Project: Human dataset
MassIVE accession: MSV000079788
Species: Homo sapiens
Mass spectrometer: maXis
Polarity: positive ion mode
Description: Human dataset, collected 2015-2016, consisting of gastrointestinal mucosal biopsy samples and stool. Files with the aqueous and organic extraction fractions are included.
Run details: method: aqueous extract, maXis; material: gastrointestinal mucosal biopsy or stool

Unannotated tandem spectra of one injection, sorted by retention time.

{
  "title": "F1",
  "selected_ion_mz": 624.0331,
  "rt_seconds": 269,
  "msms": [[477.986, 49], [540.005, 109], [622.029, 999]]
}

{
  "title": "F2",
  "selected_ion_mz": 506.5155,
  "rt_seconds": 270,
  "msms": [[103.053, 112], [110.071, 993], [120.080, 546], [121.082, 104], [129.101, 342], [138.068, 116], [141.102, 326], [143.120, 131], [169.097, 457], [170.098, 84], [176.107, 123], [181.107, 126], [186.091, 103], [198.105, 82], [199.110, 124], [209.103, 420], [223.152, 151], [226.118, 185], [234.142, 90], [237.132, 131], [249.117, 86], [251.150, 172], [254.147, 109], [262.127, 141], [280.139, 999], [281.144, 149], [290.160, 99], [294.176, 135], [296.134, 81], [298.134, 96], [308.171, 149], [365.227, 181], [393.224, 280], [394.226, 159], [409.206, 138], [494.279, 81]]
}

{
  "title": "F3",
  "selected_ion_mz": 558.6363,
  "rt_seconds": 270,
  "msms": [[110.070, 908], [120.080, 358], [128.108, 211], [129.101, 216], [141.102, 290], [155.083, 156], [156.077, 999], [164.115, 193], [169.094, 156], [173.127, 469], [181.105, 208], [183.110, 222], [187.143, 367], [199.109, 181], [201.123, 241], [202.125, 199], [203.105, 167], [215.139, 196], [216.138, 147], [217.082, 175], [223.154, 228], [226.152, 156], [251.147, 263], [255.144, 278], [262.126, 159], [268.161, 161], [280.138, 345], [284.117, 170], [287.174, 205], [298.132, 226], [377.194, 158], [381.175, 152], [393.225, 310], [423.230, 339], [466.278, 161], [494.279, 193]]
}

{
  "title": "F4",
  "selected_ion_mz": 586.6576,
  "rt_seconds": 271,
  "msms": [[120.081, 941], [129.101, 999], [136.077, 120], [141.064, 140], [155.080, 174], [169.133, 115], [186.088, 206], [187.071, 325], [198.124, 152], [199.107, 357], [201.122, 157], [204.096, 179], [209.092, 138], [213.122, 133], [226.117, 759], [227.103, 240], [228.123, 128], [231.151, 112], [233.163, 465], [242.185, 243], [245.094, 164], [261.164, 119], [311.203, 193], [324.156, 118], [339.201, 241], [340.213, 148], [413.164, 243], [417.254, 143], [430.189, 267], [467.290, 168], [498.271, 200], [529.264, 212], [536.319, 186], [548.348, 208], [558.017, 360], [566.361, 130]]
}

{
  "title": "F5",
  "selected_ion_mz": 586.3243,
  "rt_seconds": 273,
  "msms": [[110.070, 148], [120.081, 999], [129.102, 940], [130.105, 193], [136.073, 169], [186.088, 267], [187.070, 383], [199.108, 292], [204.096, 206], [209.090, 147], [213.086, 212], [217.133, 162], [226.119, 569], [227.103, 628], [231.149, 149], [233.164, 452], [234.169, 154], [242.184, 276], [244.131, 169], [258.156, 165], [261.156, 199], [311.208, 296], [325.222, 150], [339.201, 240], [340.208, 148], [374.166, 208], [389.251, 171], [413.169, 352], [430.192, 220], [474.270, 166], [502.268, 184], [536.323, 444], [537.330, 232], [548.354, 168], [558.011, 313], [566.360, 453]]
}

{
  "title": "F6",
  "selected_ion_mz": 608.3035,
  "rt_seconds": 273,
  "msms": [[110.070, 630], [120.078, 380], [129.101, 621], [136.074, 338], [138.066, 211], [143.120, 209], [166.061, 181], [171.113, 999], [178.134, 188], [187.105, 219], [191.116, 221], [197.129, 181], [197.165, 248], [199.074, 181], [200.105, 181], [200.136, 204], [202.124, 219], [207.114, 355], [209.104, 492], [215.136, 204], [223.156, 242], [235.160, 257], [242.149, 394], [251.147, 313], [260.085, 223], [340.202, 202], [361.223, 196], [362.234, 206], [363.157, 211], [384.190, 532], [385.195, 240], [385.205, 225], [399.220, 206], [466.205, 177], [470.228, 204], [581.264, 202]]
}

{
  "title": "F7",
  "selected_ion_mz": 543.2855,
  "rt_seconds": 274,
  "msms": [[103.053, 69], [110.072, 295], [120.080, 999], [129.071, 61], [129.102, 493], [136.076, 80], [143.118, 155], [155.118, 64], [157.058, 95], [171.112, 471], [178.131, 78], [181.106, 91], [183.112, 87], [185.052, 75], [187.107, 77], [191.116, 208], [197.121, 68], [201.121, 88], [203.063, 60], [204.131, 118], [207.112, 70], [209.102, 101], [217.095, 57], [223.154, 86], [242.093, 58], [242.150, 92], [251.152, 91], [260.089, 106], [286.136, 82], [308.194, 76], [332.124, 64], [343.158, 89], [348.163, 57], [349.182, 62], [379.210, 70], [480.223, 77]]
}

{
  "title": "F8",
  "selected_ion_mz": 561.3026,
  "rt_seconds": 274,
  "msms": [[110.070, 103], [129.102, 62], [132.081, 41], [144.080, 44], [146.060, 208], [159.090, 148], [160.093, 50], [166.060, 252], [188.070, 999], [189.073, 95], [205.096, 261], [209.138, 91], [220.107, 128], [223.154, 98], [227.102, 51], [237.133, 352], [238.136, 83], [251.151, 54], [318.176, 44], [350.217, 151], [351.221, 54], [356.143, 63], [451.266, 105]]
}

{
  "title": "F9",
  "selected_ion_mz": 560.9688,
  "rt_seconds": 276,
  "msms": [[110.072, 179], [120.081, 41], [129.102, 120], [146.059, 296], [147.065, 41], [155.083, 42], [159.091, 218], [160.093, 46], [164.118, 53], [166.060, 262], [183.110, 54], [188.070, 999], [189.074, 86], [199.109, 90], [205.096, 263], [209.139, 138], [220.107, 171], [221.110, 44], [223.154, 58], [227.104, 63], [237.133, 414], [251.148, 75], [254.149, 46], [258.141, 45], [318.178, 48], [350.216, 162], [356.145, 61], [451.262, 99]]
}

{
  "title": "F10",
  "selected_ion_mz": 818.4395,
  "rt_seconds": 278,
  "msms": [[102.054, 226], [110.070, 281], [129.102, 999], [130.054, 200], [141.102, 439], [155.076, 226], [164.037, 193], [169.097, 601], [171.108, 448], [186.090, 253], [186.125, 258], [189.123, 219], [195.099, 193], [199.103, 708], [209.086, 231], [211.100, 200], [226.116, 215], [226.148, 439], [227.108, 350], [229.121, 200], [243.134, 250], [255.119, 215], [265.116, 234], [297.190, 231], [350.168, 405], [351.181, 241], [369.169, 186], [389.247, 226], [399.145, 231], [441.232, 198], [504.707, 324], [542.290, 226], [614.836, 195], [715.392, 250], [758.836, 193], [790.425, 195]]
}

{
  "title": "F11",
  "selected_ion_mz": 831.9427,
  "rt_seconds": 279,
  "msms": [[101.072, 209], [120.079, 575], [126.050, 200], [129.102, 401], [136.075, 157], [141.103, 192], [155.083, 227], [159.090, 188], [172.068, 188], [173.128, 195], [183.111, 192], [209.090, 281], [212.138, 169], [213.124, 193], [226.115, 239], [227.100, 340], [229.118, 200], [230.149, 171], [240.096, 188], [244.163, 429], [256.180, 183], [318.150, 183], [324.145, 227], [326.171, 186], [329.204, 178], [422.222, 158], [459.171, 172], [504.940, 151], [675.305, 155], [693.148, 165], [731.378, 999], [731.884, 689], [732.394, 427], [732.903, 251], [824.437, 162], [829.965, 185]]
}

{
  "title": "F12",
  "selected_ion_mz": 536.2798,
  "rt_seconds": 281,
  "msms": [[104.053, 142], [110.070, 47], [120.080, 511], [129.102, 183], [130.065, 74], [130.085, 83], [132.080, 112], [147.113, 78], [158.096, 96], [171.112, 101], [181.096, 145], [185.091, 48], [199.108, 89], [203.117, 96], [206.099, 539], [207.109, 153], [208.092, 60], [230.149, 83], [233.164, 152], [245.128, 53], [248.160, 260], [251.120, 999], [252.123, 178], [253.116, 95], [261.159, 58], [279.116, 255], [280.120, 57], [282.143, 160], [283.148, 49], [300.155, 79], [328.157, 51], [330.180, 97], [349.207, 136], [428.247, 103], [446.260, 564], [447.261, 97]]
}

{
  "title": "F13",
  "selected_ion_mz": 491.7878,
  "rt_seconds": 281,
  "msms": [[91.062, 362], [103.050, 300], [110.070, 288], [115.086, 506], [116.070, 288], [120.080, 279], [132.080, 284], [133.086, 999], [157.133, 284], [159.077, 530], [164.025, 329], [166.091, 288], [177.112, 477], [179.154, 292], [188.113, 345], [202.121, 288], [211.157, 403], [251.073, 366], [256.182, 460], [272.173, 506], [277.110, 300], [280.167, 370], [285.166, 304], [331.174, 341], [371.949, 308], [374.176, 284], [410.161, 378], [430.252, 477], [432.217, 300], [448.702, 312], [475.773, 284]]
}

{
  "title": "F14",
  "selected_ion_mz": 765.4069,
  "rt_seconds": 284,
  "msms": [[110.072, 386], [120.080, 389], [129.103, 999], [130.063, 221], [159.093, 331], [159.112, 193], [166.060, 579], [166.084, 296], [183.147, 235], [186.123, 741], [187.141, 228], [199.107, 445], [214.117, 238], [215.111, 230], [220.107, 442], [223.153, 270], [227.101, 330], [228.169, 268], [237.133, 717], [245.071, 309], [251.148, 363], [284.121, 263], [331.164, 275], [350.217, 405], [351.221, 275], [356.138, 209], [372.211, 226], [451.262, 382], [458.238, 196], [471.273, 224], [502.258, 198], [503.236, 219], [612.308, 219], [622.038, 210], [631.335, 305], [677.972, 207]]
}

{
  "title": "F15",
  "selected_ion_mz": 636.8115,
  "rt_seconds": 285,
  "msms": [[120.079, 322], [121.085, 138], [129.102, 999], [141.101, 97], [155.081, 400], [159.089, 171], [170.139, 98], [183.148, 103], [187.070, 211], [199.108, 370], [201.084, 97], [203.064, 107], [205.099, 109], [210.156, 124], [213.085, 124], [224.103, 121], [226.116, 296], [227.102, 389], [242.114, 172], [242.182, 224], [276.169, 97], [327.203, 134], [328.198, 134], [341.146, 109], [354.147, 128], [397.722, 108], [401.211, 109], [413.165, 136], [430.195, 119], [454.258, 204], [483.289, 128], [489.753, 114], [518.311, 99], [565.301, 101], [580.792, 106], [581.293, 101]]
}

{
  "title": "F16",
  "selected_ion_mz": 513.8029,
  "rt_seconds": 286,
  "msms": [[113.067, 244], [115.084, 285], [120.900, 259], [129.097, 458], [130.109, 244], [133.086, 999], [137.077, 390], [138.068, 267], [140.147, 252], [141.059, 285], [141.101, 289], [144.075, 274], [145.082, 466], [159.092, 248], [166.087, 454], [177.110, 518], [186.091, 274], [188.105, 267], [192.111, 312], [199.120, 387], [199.176, 330], [226.149, 432], [234.123, 398], [284.126, 289], [284.153, 300], [306.163, 259], [314.211, 270], [332.180, 263], [348.186, 443], [357.284, 248], [370.104, 293], [376.186, 248], [379.675, 259], [392.104, 278], [394.200, 274], [395.852, 274]]
}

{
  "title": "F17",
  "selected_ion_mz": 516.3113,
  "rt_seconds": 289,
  "msms": [[102.067, 427], [108.045, 168], [110.071, 281], [112.085, 237], [117.090, 266], [120.080, 436], [124.081, 427], [129.101, 272], [132.076, 186], [133.085, 999], [134.089, 291], [144.083, 151], [146.094, 413], [155.099, 285], [159.090, 260], [164.078, 142], [166.087, 163], [167.079, 214], [177.111, 149], [178.965, 184], [183.108, 147], [187.108, 157], [201.123, 243], [214.187, 153], [229.099, 163], [240.126, 189], [245.078, 149], [249.155, 145], [253.119, 329], [255.149, 151], [270.215, 149], [295.137, 153], [315.121, 149], [369.668, 149], [377.193, 155], [412.245, 149]]
}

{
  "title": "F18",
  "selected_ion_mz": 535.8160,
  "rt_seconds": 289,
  "msms": [[110.068, 133], [120.082, 129], [124.080, 105], [131.070, 156], [133.085, 999], [144.076, 692], [166.090, 242], [175.117, 172], [177.112, 612], [178.117, 138], [183.084, 119], [183.108, 160], [183.151, 145], [186.122, 152], [188.102, 166], [200.136, 133], [201.120, 153], [210.122, 201], [215.100, 115], [221.134, 130], [222.135, 113], [226.155, 120], [227.110, 106], [227.148, 129], [230.124, 112], [240.108, 118], [265.173, 113], [327.148, 138], [393.204, 113], [422.972, 123], [463.251, 118], [482.268, 162], [513.277, 105]]
}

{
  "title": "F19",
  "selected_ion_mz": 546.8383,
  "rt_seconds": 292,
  "msms": [[102.067, 263], [110.072, 118], [111.076, 157], [120.080, 180], [124.081, 231], [129.100, 266], [130.095, 83], [132.077, 88], [133.085, 999], [134.089, 114], [137.065, 78], [144.073, 265], [146.094, 167], [155.079, 89], [155.099, 176], [159.090, 95], [169.137, 78], [170.116, 80], [171.114, 106], [175.094, 93], [177.113, 839], [185.090, 118], [186.125, 145], [199.108, 122], [199.129, 79], [201.120, 88], [213.083, 99], [215.137, 83], [221.141, 206], [237.137, 177], [238.138, 92], [252.148, 90], [328.142, 78], [437.230, 140], [478.303, 101], [489.291, 81]]
}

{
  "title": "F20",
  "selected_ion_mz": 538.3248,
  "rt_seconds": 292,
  "msms": [[102.068, 705], [115.077, 139], [120.078, 208], [124.082, 102], [129.101, 216], [131.075, 117], [133.085, 999], [133.112, 113], [136.075, 159], [140.074, 91], [146.092, 86], [147.074, 93], [155.098, 261], [166.060, 87], [173.127, 146], [175.120, 142], [177.110, 530], [187.067, 86], [187.110, 193], [203.061, 105], [219.141, 101], [221.139, 286], [251.190, 101], [252.843, 94], [267.842, 86], [287.137, 89], [300.082, 86], [306.173, 107], [358.163, 86], [373.161, 109], [380.194, 89], [413.719, 87], [431.283, 93], [461.111, 95], [487.398, 94], [490.215, 90]]
}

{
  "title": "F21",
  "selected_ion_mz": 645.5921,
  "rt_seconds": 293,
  "msms": [[102.053, 147], [110.071, 460], [120.081, 132], [129.101, 522], [130.063, 134], [141.101, 170], [159.090, 460], [166.061, 408], [169.097, 120], [170.060, 117], [175.108, 155], [183.110, 134], [186.121, 132], [195.114, 113], [201.123, 161], [209.138, 203], [214.116, 150], [220.106, 460], [227.105, 167], [237.133, 999], [240.133, 160], [245.078, 116], [251.154, 108], [254.149, 110], [280.140, 125], [324.150, 127], [327.165, 117], [350.218, 391], [372.209, 112], [451.263, 177], [457.228, 132], [502.255, 119], [514.264, 111], [539.281, 123], [556.309, 109], [644.004, 238]]
}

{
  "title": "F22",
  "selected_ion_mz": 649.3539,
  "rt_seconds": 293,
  "msms": [[110.071, 999], [120.082, 373], [129.102, 448], [136.073, 235], [159.085, 281], [166.060, 362], [169.096, 424], [169.132, 237], [171.074, 237], [186.122, 439], [201.125, 349], [209.101, 235], [209.138, 266], [214.117, 233], [214.151, 224], [220.108, 277], [237.133, 382], [248.115, 244], [249.119, 239], [254.141, 299], [285.130, 235], [298.137, 257], [336.187, 268], [339.181, 239], [350.215, 312], [377.226, 244], [398.211, 382], [405.234, 241], [427.232, 274], [461.282, 220], [471.303, 230], [476.257, 373], [496.679, 263], [503.289, 268], [554.267, 226], [593.354, 299]]
}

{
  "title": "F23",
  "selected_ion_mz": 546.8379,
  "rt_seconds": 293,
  "msms": [[102.064, 126], [110.073, 155], [112.084, 112], [120.065, 113], [120.079, 306], [124.081, 294], [129.102, 399], [130.078, 116], [133.086, 999], [141.064, 116], [144.077, 380], [146.092, 140], [147.006, 122], [156.106, 137], [159.072, 112], [171.111, 177], [177.112, 388], [195.115, 137], [215.134, 113], [221.139, 151], [235.114, 163], [265.170, 112], [266.159, 112], [330.165, 124], [334.685, 115], [357.193, 143], [374.213, 115], [382.702, 115], [404.077, 121], [434.748, 193], [436.230, 116], [454.235, 122], [463.242, 160], [480.436, 112], [486.235, 115], [505.100, 121]]
}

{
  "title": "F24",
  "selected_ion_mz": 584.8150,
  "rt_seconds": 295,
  "msms": [[110.071, 293], [120.081, 178], [128.104, 57], [129.102, 276], [141.103, 50], [159.087, 54], [166.059, 67], [169.095, 82], [173.126, 110], [181.107, 91], [187.142, 77], [201.084, 47], [201.122, 94], [209.101, 133], [209.136, 50], [215.137, 49], [226.119, 87], [237.132, 70], [244.128, 53], [251.150, 56], [252.143, 62], [280.139, 118], [281.147, 63], [286.177, 44], [294.185, 50], [298.139, 99], [357.207, 44], [365.227, 45], [393.222, 80], [405.227, 43], [524.241, 50], [558.020, 111], [582.320, 999], [582.821, 707]]
}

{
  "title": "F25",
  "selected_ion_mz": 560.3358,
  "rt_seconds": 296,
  "msms": [[102.068, 247], [103.075, 47], [110.073, 87], [117.090, 55], [124.081, 219], [132.021, 44], [133.085, 999], [134.091, 77], [136.079, 53], [146.095, 122], [152.054, 68], [155.097, 345], [168.106, 77], [169.130, 55], [170.061, 58], [171.112, 68], [177.110, 251], [178.115, 73], [179.085, 47], [181.094, 64], [181.134, 44], [183.105, 50], [190.125, 44], [199.120, 43], [199.178, 72], [201.124, 119], [221.136, 105], [227.174, 165], [233.148, 69], [241.163, 44], [254.118, 47], [258.159, 83], [277.120, 79], [340.180, 53], [401.205, 44], [449.852, 47]]
}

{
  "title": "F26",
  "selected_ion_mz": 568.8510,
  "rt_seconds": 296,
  "msms": [[102.066, 104], [110.071, 87], [111.072, 63], [117.094, 54], [120.079, 126], [124.079, 109], [129.102, 141], [133.085, 999], [134.093, 87], [136.075, 61], [144.077, 224], [155.079, 49], [155.099, 168], [166.090, 57], [169.095, 63], [177.111, 627], [178.114, 111], [179.128, 56], [188.101, 62], [199.125, 61], [201.122, 51], [202.085, 48], [221.139, 118], [241.160, 49], [243.121, 55], [265.161, 76], [283.172, 49], [296.123, 48], [302.159, 49], [305.151, 57], [343.192, 49], [383.174, 51], [419.223, 61], [435.207, 75], [437.235, 49], [479.241, 49]]
}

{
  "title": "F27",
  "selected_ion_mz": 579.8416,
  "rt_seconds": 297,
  "msms": [[102.067, 128], [110.071, 175], [120.080, 230], [129.102, 307], [133.086, 738], [136.078, 115], [144.077, 999], [155.099, 162], [159.091, 192], [166.087, 513], [175.093, 101], [177.111, 696], [183.149, 106], [186.090, 111], [188.101, 161], [192.078, 91], [199.123, 150], [214.187, 121], [221.138, 232], [226.151, 103], [232.127, 100], [233.068, 93], [243.121, 124], [251.116, 124], [265.159, 199], [282.153, 103], [305.158, 104], [342.247, 95], [393.218, 108], [435.208, 100], [453.229, 93], [463.239, 98], [551.297, 122]]
}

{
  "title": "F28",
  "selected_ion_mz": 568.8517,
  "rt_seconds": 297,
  "msms": [[102.068, 666], [110.071, 562], [120.080, 265], [124.079, 193], [129.105, 237], [132.103, 185], [133.086, 999], [144.077, 321], [146.093, 197], [152.059, 131], [155.097, 297], [159.091, 189], [166.060, 197], [166.089, 227], [176.152, 137], [177.111, 515], [185.091, 130], [199.073, 184], [203.085, 141], [217.081, 256], [221.134, 141], [226.118, 161], [227.099, 152], [231.116, 177], [239.056, 169], [242.153, 155], [292.140, 131], [341.144, 193], [352.161, 158], [384.162, 134], [399.174, 137], [454.244, 134], [467.223, 150], [479.238, 141], [539.263, 157], [567.287, 134]]
}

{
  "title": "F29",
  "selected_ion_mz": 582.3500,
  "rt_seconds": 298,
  "msms": [[101.076, 88], [102.068, 270], [103.054, 111], [110.070, 148], [111.072, 90], [113.058, 144], [115.085, 113], [124.081, 298], [127.086, 95], [129.100, 150], [133.085, 999], [134.090, 82], [146.092, 126], [155.101, 148], [156.108, 76], [159.090, 84], [166.081, 108], [169.097, 87], [175.094, 151], [177.111, 542], [186.119, 117], [187.085, 107], [187.149, 93], [197.125, 97], [209.101, 110], [214.118, 90], [283.134, 92], [343.200, 129], [397.215, 81], [438.175, 78], [444.284, 123], [454.255, 87], [502.263, 100], [554.294, 89], [558.008, 123], [579.305, 82]]
}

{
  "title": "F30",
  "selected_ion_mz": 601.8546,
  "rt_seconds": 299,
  "msms": [[102.067, 99], [110.072, 118], [124.082, 138], [129.025, 80], [131.071, 76], [133.085, 999], [133.107, 87], [134.087, 171], [144.076, 690], [155.102, 101], [159.091, 89], [166.090, 418], [175.091, 88], [177.112, 610], [187.105, 73], [188.102, 325], [210.112, 250], [221.137, 171], [222.145, 79], [232.130, 110], [254.142, 78], [265.163, 120], [276.165, 85], [309.189, 88], [416.217, 72], [504.752, 79], [523.261, 108], [569.312, 88]]
}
